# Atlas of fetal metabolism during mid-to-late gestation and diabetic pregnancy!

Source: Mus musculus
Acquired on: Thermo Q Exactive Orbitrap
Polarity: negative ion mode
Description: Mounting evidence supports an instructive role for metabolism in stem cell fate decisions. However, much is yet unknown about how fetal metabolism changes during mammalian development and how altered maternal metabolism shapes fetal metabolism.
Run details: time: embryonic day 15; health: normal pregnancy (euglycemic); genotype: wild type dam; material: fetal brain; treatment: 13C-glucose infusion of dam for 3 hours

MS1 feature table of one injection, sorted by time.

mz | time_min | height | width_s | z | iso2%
290.8924 | 12.17 | 5.5e4 | 39 | - | -
235.9521 | 12.17 | 5.3e4 | 24 | - | -
328.9233 | 12.17 | 4.6e4 | 66 | - | -
204.9116 | 12.17 | 4.1e4 | 77 | - | -
298.9119 | 12.17 | 3.3e4 | 80 | - | -
258.9196 | 12.17 | 3.2e4 | 280 | - | -
116.9133 | 12.17 | 3.0e4 | 28 | - | -
116.9412 | 12.17 | 2.5e4 | 35 | - | -
194.9386 | 12.17 | 1.9e4 | 66 | - | -
194.9135 | 12.17 | 1.8e4 | 28 | - | -
156.9193 | 12.17 | 1.7e4 | 39 | - | -
291.8922 | 12.17 | 1.3e4 | 31 | - | -
194.8316 | 12.17 | 1.2e4 | 17 | - | -
182.9370 | 12.24 | 9.1e4 | 21 | - | -
184.9662 | 12.24 | 8.6e4 | 114 | - | -
154.9455 | 12.24 | 7.6e4 | 48 | - | -
232.9232 | 12.24 | 6.8e4 | 42 | - | -
173.9559 | 12.24 | 6.0e4 | 45 | - | -
174.9530 | 12.24 | 3.8e4 | 49 | - | -
112.0023 | 12.24 | 1.3e4 | 55 | - | -
197.9562 | 12.24 | 1.3e4 | 77 | - | -
319.0617 | 12.29 | 2.1e5 | 14 | - | -
170.9952 | 12.29 | 1.3e5 | 86 | - | -
265.0558 | 12.29 | 1.2e5 | 17 | - | -
313.1841 | 12.29 | 9.8e4 | 14 | - | -
182.9904 | 12.29 | 8.1e4 | 68 | - | -
115.9190 | 12.29 | 6.7e4 | 14 | - | -
229.0789 | 12.29 | 6.2e4 | 17 | - | -
291.0538 | 12.29 | 4.6e4 | 14 | - | -
251.0610 | 12.29 | 3.9e4 | 13 | - | -
285.0365 | 12.29 | 3.8e4 | 17 | - | -
269.0718 | 12.29 | 3.4e4 | 14 | - | -
196.9084 | 12.29 | 3.0e4 | 45 | - | -
238.1070 | 12.29 | 2.9e4 | 188 | - | -
343.0616 | 12.29 | 2.1e4 | 39 | - | -
293.1745 | 12.29 | 2.0e4 | 528 | - | -
233.1014 | 12.29 | 1.9e4 | 93 | - | -
170.0997 | 12.29 | 1.6e4 | 103 | - | -
361.1486 | 12.29 | 1.3e4 | 100 | - | -
185.0890 | 12.35 | 1.5e5 | 17 | - | -
203.0870 | 12.35 | 7.4e4 | 17 | - | -
462.0014 | 12.35 | 6.6e4 | 14 | - | -
219.0648 | 12.35 | 6.0e4 | 20 | - | -
406.9001 | 12.35 | 4.7e4 | 66 | - | -
331.1821 | 12.35 | 3.7e4 | 13 | - | -
483.9827 | 12.35 | 3.3e4 | 33 | - | -
184.9883 | 12.35 | 2.8e4 | 45 | - | -
209.0077 | 12.35 | 2.5e4 | 27 | - | -
187.0958 | 12.35 | 1.6e4 | 374 | - | -
113.0590 | 12.35 | 1.4e4 | 425 | - | -
173.0437 | 12.35 | 1.3e4 | 93 | - | -
226.1070 | 12.35 | 1.3e4 | 406 | - | -
188.0913 | 12.35 | 1.3e4 | 314 | - | -
129.9985 | 12.35 | 1.2e4 | 426 | - | -
440.0188 | 12.40 | 1.4e5 | 33 | - | -
488.1342 | 12.40 | 7.6e4 | 24 | 1 | -
504.1122 | 12.40 | 5.4e4 | 20 | - | -
553.1297 | 12.40 | 5.0e4 | 33 | - | -
510.1293 | 12.40 | 4.0e4 | 17 | - | -
510.1157 | 12.40 | 3.9e4 | 27 | - | -
723.0413 | 12.40 | 3.5e4 | 27 | - | -
461.9869 | 12.40 | 3.2e4 | 33 | - | -
223.0865 | 12.40 | 3.0e4 | 37 | - | -
729.0554 | 12.40 | 2.7e4 | 23 | - | -
526.0926 | 12.40 | 2.7e4 | 30 | - | -
441.9673 | 12.40 | 1.9e4 | 23 | - | -
145.0852 | 12.40 | 1.6e4 | 57 | - | -
320.2109 | 12.46 | 1.3e5 | 20 | - | -
319.9061 | 12.46 | 1.1e5 | 17 | - | -
320.1391 | 12.46 | 1.1e5 | 17 | - | -
195.0316 | 12.46 | 1.1e5 | 33 | - | -
320.1022 | 12.46 | 1.1e5 | 17 | - | -
182.9344 | 12.46 | 1.0e5 | 30 | - | -
301.9913 | 12.46 | 7.5e4 | 17 | - | -
490.1226 | 12.46 | 6.0e4 | 23 | - | -
129.0272 | 12.46 | 4.5e4 | 20 | - | -
326.0808 | 12.46 | 3.8e4 | 20 | - | -
159.5032 | 12.46 | 3.8e4 | 17 | - | -
320.1088 | 12.46 | 3.6e4 | 20 | - | -
182.9964 | 12.46 | 3.3e4 | 30 | - | -
182.9806 | 12.46 | 3.1e4 | 20 | - | -
86.0224 | 12.46 | 2.5e4 | 17 | - | -
535.9930 | 12.46 | 2.4e4 | 27 | - | -
258.0603 | 12.46 | 2.3e4 | 20 | - | -
182.9267 | 12.46 | 2.2e4 | 35 | - | -
200.0016 | 12.46 | 1.8e4 | 98 | - | -
100.0386 | 12.46 | 1.6e4 | 116 | - | -
126.0291 | 12.46 | 1.6e4 | 191 | - | -
167.0521 | 12.46 | 1.4e4 | 263 | - | -
228.2034 | 12.46 | 1.3e4 | 112 | - | -
100.0023 | 12.46 | 1.3e4 | 113 | - | -
324.0738 | 12.51 | 2.2e5 | 20 | - | -
137.5308 | 12.51 | 2.1e5 | 20 | - | -
172.0597 | 12.51 | 1.8e5 | 20 | 1 | -
984.1779 | 12.51 | 1.7e5 | 17 | 1 | -
80.0153 | 12.51 | 1.5e5 | 20 | - | -
284.0395 | 12.51 | 1.4e5 | 20 | - | -
679.0799 | 12.51 | 1.0e5 | 20 | 1 | -
196.0597 | 12.51 | 1.0e5 | 20 | - | -
531.1470 | 12.51 | 1.0e5 | 30 | 1 | -
325.0774 | 12.51 | 1.0e5 | 20 | - | -
173.0073 | 12.51 | 9.6e4 | 23 | - | -
182.9547 | 12.51 | 8.3e4 | 219 | - | -
150.5204 | 12.51 | 7.5e4 | 20 | - | -
665.0871 | 12.51 | 6.7e4 | 17 | - | -
380.0269 | 12.51 | 6.6e4 | 23 | - | -
423.0373 | 12.51 | 6.4e4 | 23 | - | -
362.0290 | 12.51 | 5.4e4 | 27 | - | -
306.0632 | 12.51 | 5.3e4 | 17 | - | -
852.2149 | 12.51 | 4.8e4 | 13 | - | -
107.5203 | 12.51 | 4.6e4 | 17 | - | -
417.9908 | 12.51 | 4.3e4 | 20 | - | -
213.0625 | 12.51 | 4.2e4 | 17 | - | -
73.6801 | 12.51 | 4.2e4 | 17 | - | -
129.5151 | 12.51 | 3.9e4 | 13 | - | -
346.0568 | 12.51 | 3.7e4 | 20 | - | -
71.2365 | 12.51 | 3.5e4 | 13 | - | -
362.0166 | 12.51 | 3.4e4 | 20 | - | -
75.5126 | 12.51 | 2.9e4 | 20 | - | -
184.9512 | 12.51 | 2.9e4 | 110 | - | -
501.0145 | 12.51 | 2.6e4 | 20 | - | -
198.0391 | 12.51 | 2.5e4 | 13 | - | -
152.0699 | 12.51 | 2.1e4 | 95 | - | -
80.2662 | 12.51 | 1.9e4 | 17 | - | -
441.9813 | 12.51 | 1.9e4 | 17 | - | -
73.6789 | 12.51 | 1.8e4 | 17 | - | -
191.0465 | 12.51 | 1.4e4 | 30 | - | -
104.9983 | 12.51 | 1.3e4 | 31 | - | -
183.1009 | 12.51 | 1.3e4 | 264 | - | -
685.0938 | 12.57 | 1.8e5 | 23 | 1 | -
502.0104 | 12.57 | 1.1e5 | 23 | 1 | -
320.0055 | 12.57 | 1.1e5 | 20 | - | -
358.0071 | 12.57 | 8.7e4 | 30 | - | -
182.9873 | 12.57 | 8.7e4 | 34 | - | -
302.1051 | 12.57 | 7.1e4 | 17 | - | -
701.0603 | 12.57 | 6.7e4 | 23 | - | -
398.0371 | 12.57 | 5.7e4 | 20 | - | -
761.0871 | 12.57 | 4.6e4 | 20 | - | -
321.1238 | 12.57 | 3.9e4 | 17 | - | -
159.5469 | 12.57 | 3.5e4 | 17 | - | -
302.0732 | 12.57 | 3.3e4 | 13 | - | -
138.0325 | 12.57 | 3.1e4 | 17 | - | -
196.0350 | 12.57 | 3.1e4 | 30 | - | -
126.0543 | 12.57 | 2.2e4 | 26 | - | -
100.0384 | 12.57 | 2.1e4 | 14 | - | -
478.0026 | 12.57 | 1.7e4 | 20 | - | -
230.9847 | 12.57 | 1.6e4 | 378 | - | -
360.0406 | 12.57 | 1.5e4 | 26 | - | -
210.0789 | 12.57 | 1.4e4 | 65 | - | -
358.0166 | 12.63 | 1.0e5 | 33 | - | -
342.0304 | 12.63 | 9.4e4 | 30 | 1 | -
707.0741 | 12.63 | 6.2e4 | 27 | - | -
440.0058 | 12.63 | 5.6e4 | 33 | - | -
182.9792 | 12.63 | 3.5e4 | 40 | - | -
783.0668 | 12.63 | 2.3e4 | 20 | - | -
221.1807 | 12.63 | 1.3e4 | 267 | - | -
184.9771 | 12.63 | 1.2e4 | 23 | - | -
343.0458 | 12.69 | 1.5e5 | 33 | 1 | -
364.0120 | 12.69 | 5.5e4 | 20 | 1 | -
306.1651 | 12.69 | 3.9e4 | 27 | - | -
379.9991 | 12.69 | 3.1e4 | 33 | - | -
244.1648 | 12.69 | 2.8e4 | 23 | - | -
523.9918 | 12.69 | 2.2e4 | 16 | - | -
446.0157 | 12.69 | 2.2e4 | 30 | - | -
575.1113 | 12.69 | 2.1e4 | 13 | - | -
557.9748 | 12.69 | 2.0e4 | 13 | - | -
172.0962 | 12.69 | 1.5e4 | 429 | - | -
112.9975 | 12.69 | 1.4e4 | 129 | - | -
201.0864 | 12.69 | 1.2e4 | 23 | - | -
182.9373 | 12.74 | 8.2e4 | 20 | - | -
386.0061 | 12.74 | 5.9e4 | 23 | - | -
385.9936 | 12.74 | 2.4e4 | 13 | - | -
379.9879 | 12.74 | 2.0e4 | 30 | - | -
170.0805 | 12.74 | 1.8e4 | 564 | - | -
195.9041 | 12.79 | 1.8e5 | 39 | 1 | -
272.8819 | 12.79 | 1.7e5 | 29 | - | -
192.9098 | 12.79 | 5.8e4 | 43 | - | -
494.1713 | 12.79 | 5.2e4 | 16 | - | -
196.9017 | 12.79 | 4.5e4 | 53 | - | -
273.8818 | 12.79 | 3.6e4 | 26 | - | -
182.8990 | 12.79 | 2.5e4 | 26 | - | -
184.9346 | 12.79 | 2.4e4 | 37 | - | -
313.1840 | 12.79 | 2.3e4 | 13 | - | -
274.8795 | 12.79 | 1.6e4 | 23 | - | -
132.0285 | 12.79 | 1.4e4 | 191 | - | -
516.1540 | 12.84 | 5.8e4 | 16 | - | -
183.0275 | 12.84 | 4.6e4 | 40 | - | -
112.9355 | 12.84 | 3.5e4 | 20 | - | -
411.0875 | 12.84 | 2.9e4 | 110 | - | -
538.1358 | 12.84 | 2.8e4 | 13 | - | -
290.8923 | 12.84 | 2.7e4 | 36 | - | -
336.8965 | 12.84 | 2.4e4 | 123 | - | -
350.8586 | 12.84 | 2.2e4 | 16 | - | -
178.9016 | 12.84 | 1.8e4 | 309 | - | -
115.9190 | 12.84 | 1.4e4 | 23 | - | -
199.0960 | 12.84 | 1.2e4 | 319 | - | -
99.9240 | 12.84 | 1.2e4 | 85 | - | -
319.0616 | 12.90 | 8.1e4 | 20 | - | -
341.1899 | 12.90 | 4.1e4 | 20 | - | -
138.9857 | 12.90 | 1.2e4 | 173 | - | -
194.9447 | 12.90 | 1.2e4 | 106 | - | -
363.1722 | 12.90 | 1.2e4 | 17 | - | -
381.2011 | 12.96 | 2.1e4 | 182 | - | -
173.0921 | 12.96 | 1.3e4 | 17 | - | -
369.1958 | 13.01 | 2.3e5 | 23 | 1 | -
347.2141 | 13.01 | 1.5e5 | 20 | 1 | -
293.0617 | 13.01 | 9.2e4 | 33 | - | -
182.9887 | 13.01 | 8.7e4 | 20 | - | -
271.0800 | 13.01 | 8.4e4 | 30 | - | -
384.1902 | 13.01 | 7.7e4 | 27 | 1 | -
391.1778 | 13.01 | 6.7e4 | 23 | - | -
174.1002 | 13.01 | 6.6e4 | 27 | - | -
229.0603 | 13.01 | 6.6e4 | 30 | - | -
257.0853 | 13.01 | 6.6e4 | 27 | - | -
154.0603 | 13.01 | 4.9e4 | 46 | - | -
521.3246 | 13.01 | 4.7e4 | 16 | - | -
118.0492 | 13.01 | 4.2e4 | 85 | - | -
315.0433 | 13.01 | 4.2e4 | 30 | - | -
362.1459 | 13.01 | 3.8e4 | 30 | - | -
343.0615 | 13.01 | 3.7e4 | 43 | - | -
295.0319 | 13.01 | 3.7e4 | 33 | - | -
156.0761 | 13.01 | 3.2e4 | 23 | - | -
445.1905 | 13.01 | 2.5e4 | 23 | - | -
467.1729 | 13.01 | 2.1e4 | 20 | - | -
170.0997 | 13.01 | 2.1e4 | 333 | - | -
543.3080 | 13.01 | 1.9e4 | 16 | - | -
475.1603 | 13.01 | 1.9e4 | 20 | - | -
295.0409 | 13.01 | 1.8e4 | 30 | - | -
391.1652 | 13.01 | 1.8e4 | 20 | - | -
489.1551 | 13.01 | 1.7e4 | 16 | - | -
385.1596 | 13.01 | 1.5e4 | 16 | - | -
317.0225 | 13.01 | 1.4e4 | 30 | - | -
293.0494 | 13.01 | 1.2e4 | 27 | - | -
235.0773 | 13.07 | 1.3e5 | 30 | 1 | -
154.9456 | 13.07 | 1.3e5 | 174 | - | -
279.0672 | 13.07 | 8.7e4 | 30 | - | -
301.0491 | 13.07 | 7.8e4 | 33 | - | -
178.0581 | 13.07 | 6.7e4 | 33 | - | -
174.9530 | 13.07 | 6.7e4 | 174 | - | -
213.0827 | 13.07 | 6.4e4 | 33 | - | -
253.0753 | 13.07 | 4.6e4 | 30 | - | -
211.0585 | 13.07 | 3.8e4 | 33 | - | -
124.0056 | 13.07 | 3.5e4 | 99 | - | -
319.0471 | 13.07 | 2.6e4 | 33 | - | -
184.9509 | 13.07 | 2.5e4 | 177 | - | -
251.0928 | 13.07 | 2.4e4 | 30 | - | -
156.0649 | 13.07 | 2.1e4 | 538 | - | -
123.9447 | 13.07 | 2.0e4 | 67 | - | -
369.1837 | 13.07 | 1.9e4 | 20 | - | -
485.0233 | 13.07 | 1.9e4 | 33 | - | -
407.0465 | 13.07 | 1.9e4 | 30 | - | -
233.1015 | 13.07 | 1.9e4 | 323 | - | -
329.0697 | 13.07 | 1.3e4 | 23 | - | -
385.0308 | 13.07 | 1.3e4 | 33 | - | -
341.0414 | 13.07 | 1.3e4 | 30 | - | -
94.9758 | 13.07 | 1.2e4 | 310 | - | -
173.9558 | 13.12 | 1.0e5 | 188 | 1 | -
182.8963 | 13.12 | 6.3e4 | 43 | - | -
173.0424 | 13.12 | 2.6e4 | 33 | - | -
335.0244 | 13.12 | 2.0e4 | 30 | - | -
195.0495 | 13.12 | 1.9e4 | 78 | - | -
251.0514 | 13.12 | 1.7e4 | 30 | - | -
337.0255 | 13.12 | 1.6e4 | 33 | - | -
373.0639 | 13.12 | 1.4e4 | 30 | - | -
182.9267 | 13.12 | 1.3e4 | 27 | - | -
232.9232 | 13.18 | 1.1e5 | 92 | - | -
317.8722 | 13.18 | 2.0e4 | 24 | - | -
240.8693 | 13.23 | 1.3e4 | 148 | - | -
153.0651 | 13.29 | 1.5e4 | 24 | - | -
155.9452 | 13.34 | 1.2e4 | 167 | - | -
94.9913 | 13.40 | 2.1e5 | 77 | - | -
184.9312 | 13.40 | 2.8e4 | 54 | - | -
233.9228 | 13.40 | 1.6e4 | 107 | - | -
236.9200 | 13.40 | 1.2e4 | 171 | - | -
298.9119 | 13.46 | 2.9e4 | 281 | - | -
172.0416 | 13.46 | 1.3e4 | 17 | - | -
170.9952 | 13.51 | 1.2e5 | 302 | - | -
224.0473 | 13.51 | 6.2e4 | 21 | - | -
471.0845 | 13.51 | 4.7e4 | 21 | - | -
276.9307 | 13.51 | 2.9e4 | 127 | - | -
94.9687 | 13.51 | 2.0e4 | 40 | - | -
493.0672 | 13.51 | 1.8e4 | 17 | - | -
198.9526 | 13.58 | 5.2e4 | 260 | - | -
118.9498 | 13.58 | 4.1e4 | 263 | - | -
182.9298 | 13.58 | 3.6e4 | 41 | - | -
220.9347 | 13.58 | 3.1e4 | 260 | - | -
136.9478 | 13.58 | 2.2e4 | 260 | - | -
182.9975 | 13.58 | 2.1e4 | 10 | - | -
196.9271 | 13.58 | 1.7e4 | 178 | - | -
315.0644 | 13.58 | 1.6e4 | 24 | - | -
293.0829 | 13.58 | 1.5e4 | 27 | - | -
285.0957 | 13.58 | 1.3e4 | 21 | - | -
209.1003 | 13.63 | 8.6e4 | 27 | - | -
249.0931 | 13.63 | 2.3e4 | 27 | - | -
307.0778 | 13.63 | 1.8e4 | 38 | - | -
286.0118 | 13.63 | 1.7e4 | 240 | - | -
184.9360 | 13.63 | 1.5e4 | 44 | - | -
180.9505 | 13.63 | 1.2e4 | 215 | - | -
192.9178 | 13.69 | 1.9e4 | 268 | - | -
310.9005 | 13.69 | 1.6e4 | 96 | - | -
320.8942 | 13.75 | 1.5e4 | 139 | - | -
158.9423 | 13.81 | 4.9e4 | 316 | - | -
152.9252 | 13.81 | 1.8e4 | 219 | - | -
197.9562 | 13.81 | 1.2e4 | 226 | - | -
94.9913 | 13.86 | 2.3e5 | 27 | - | -
176.9403 | 13.86 | 3.0e4 | 296 | - | -
378.8413 | 13.86 | 2.1e4 | 21 | - | -
471.9592 | 13.86 | 1.8e4 | 24 | - | -
300.8520 | 13.86 | 1.8e4 | 21 | - | -
358.8485 | 13.86 | 1.8e4 | 32 | - | -
280.8590 | 13.86 | 1.6e4 | 21 | - | -
276.8461 | 13.86 | 1.5e4 | 21 | - | -
240.8945 | 13.86 | 1.4e4 | 24 | - | -
380.8303 | 13.86 | 1.4e4 | 39 | - | -
388.8182 | 13.86 | 1.2e4 | 18 | - | -
260.8723 | 13.92 | 1.8e5 | 28 | - | -
118.9405 | 13.92 | 9.2e4 | 28 | - | -
282.8542 | 13.92 | 6.1e4 | 28 | - | -
183.0296 | 13.92 | 3.2e4 | 18 | - | -
358.8359 | 13.92 | 2.8e4 | 46 | - | -
139.0052 | 13.92 | 2.3e4 | 277 | - | -
322.8463 | 13.92 | 1.8e4 | 24 | - | -
361.1486 | 13.92 | 1.3e4 | 298 | - | -
136.9604 | 13.97 | 2.7e4 | 243 | - | -
138.9305 | 13.97 | 1.2e4 | 24 | - | -
182.9553 | 14.03 | 7.9e4 | 183 | - | -
208.9331 | 14.03 | 2.0e4 | 154 | - | -
182.9453 | 14.10 | 2.1e4 | 67 | - | -
183.0273 | 14.15 | 4.8e4 | 32 | - | -
484.8769 | 14.21 | 1.4e4 | 113 | - | -
388.8897 | 14.21 | 1.4e4 | 260 | - | -
158.9236 | 14.27 | 1.7e5 | 25 | - | -
340.8379 | 14.27 | 1.4e5 | 25 | - | -
362.8201 | 14.27 | 3.9e4 | 28 | - | -
178.9136 | 14.27 | 2.6e4 | 25 | - | -
384.8021 | 14.27 | 1.7e4 | 22 | - | -
380.8179 | 14.27 | 1.5e4 | 32 | - | -
320.8606 | 14.27 | 1.4e4 | 21 | - | -
186.9026 | 14.27 | 1.4e4 | 28 | - | -
438.8146 | 14.27 | 1.4e4 | 25 | - | -
551.9254 | 14.27 | 1.3e4 | 25 | - | -
182.9299 | 14.63 | 3.7e4 | 78 | - | -
268.0698 | 14.63 | 2.4e4 | 258 | - | -
297.1514 | 14.63 | 1.5e4 | 329 | - | -
183.0287 | 14.69 | 4.8e4 | 42 | - | -
194.9384 | 14.69 | 2.2e4 | 261 | - | -
133.0165 | 14.69 | 1.3e4 | 306 | - | -
416.8311 | 14.69 | 1.3e4 | 234 | - | -
95.0022 | 14.69 | 1.2e4 | 213 | - | -
184.9888 | 14.74 | 2.4e4 | 35 | - | -
420.8041 | 14.74 | 1.7e4 | 25 | - | -
398.8222 | 14.81 | 7.6e4 | 25 | - | -
209.8915 | 14.81 | 2.2e4 | 28 | - | -
198.9071 | 14.81 | 1.6e4 | 21 | - | -
250.0353 | 14.86 | 7.1e4 | 313 | - | -
407.8996 | 14.92 | 2.7e4 | 228 | - | -
182.8953 | 15.10 | 3.6e4 | 32 | - | -
182.9966 | 15.10 | 2.4e4 | 53 | - | -
182.9870 | 15.15 | 7.4e4 | 50 | - | -
94.9692 | 15.15 | 1.9e4 | 115 | - | -
430.8711 | 15.15 | 1.3e4 | 238 | - | -
182.9362 | 15.22 | 8.7e4 | 46 | - | -
392.8613 | 15.22 | 3.5e4 | 200 | - | -
188.9529 | 15.22 | 1.4e4 | 262 | - | -
406.9001 | 15.33 | 1.3e5 | 234 | - | -
182.9899 | 15.33 | 7.9e4 | 172 | - | -
184.9867 | 15.40 | 2.7e4 | 56 | - | -
184.9303 | 15.40 | 2.3e4 | 67 | - | -
206.0451 | 15.51 | 8.1e4 | 313 | - | -
235.9521 | 15.51 | 5.7e4 | 179 | - | -
182.9794 | 15.63 | 2.4e4 | 56 | - | -
372.8743 | 15.63 | 2.1e4 | 193 | - | -
234.9310 | 15.69 | 1.5e4 | 266 | - | -
183.0294 | 15.80 | 4.5e4 | 14 | - | -
165.9416 | 15.80 | 1.3e4 | 286 | - | -
156.9471 | 15.80 | 1.2e4 | 227 | - | -
158.9742 | 15.86 | 2.2e4 | 286 | - | -
172.9156 | 15.86 | 1.3e4 | 278 | - | -
140.9638 | 15.92 | 9.6e4 | 300 | - | -
148.9601 | 15.92 | 2.1e4 | 255 | - | -
182.9444 | 15.98 | 2.3e4 | 24 | - | -
182.9547 | 16.04 | 7.1e4 | 99 | - | -
142.9614 | 16.09 | 1.6e4 | 303 | - | -
182.9367 | 16.15 | 8.3e4 | 66 | - | -
329.9227 | 16.15 | 3.5e4 | 193 | - | -
312.9086 | 16.15 | 1.4e4 | 132 | - | -
408.8987 | 16.15 | 1.4e4 | 221 | - | -
214.9321 | 16.15 | 1.3e4 | 259 | - | -
182.9863 | 16.21 | 6.0e4 | 20 | - | -
290.0153 | 16.21 | 1.4e4 | 251 | - | -
388.8519 | 16.21 | 1.3e4 | 206 | - | -
123.9447 | 16.26 | 2.7e4 | 21 | - | -
185.0262 | 16.26 | 1.8e4 | 111 | - | -
141.9646 | 16.26 | 1.4e4 | 286 | - | -
132.9825 | 16.32 | 1.5e4 | 255 | - | -
143.9138 | 16.32 | 1.4e4 | 28 | - | -
414.8428 | 16.37 | 3.0e4 | 228 | - | -
325.1825 | 16.44 | 2.5e4 | 436 | - | -
256.8891 | 16.44 | 1.5e4 | 154 | - | -
182.9812 | 16.44 | 1.4e4 | 34 | - | -
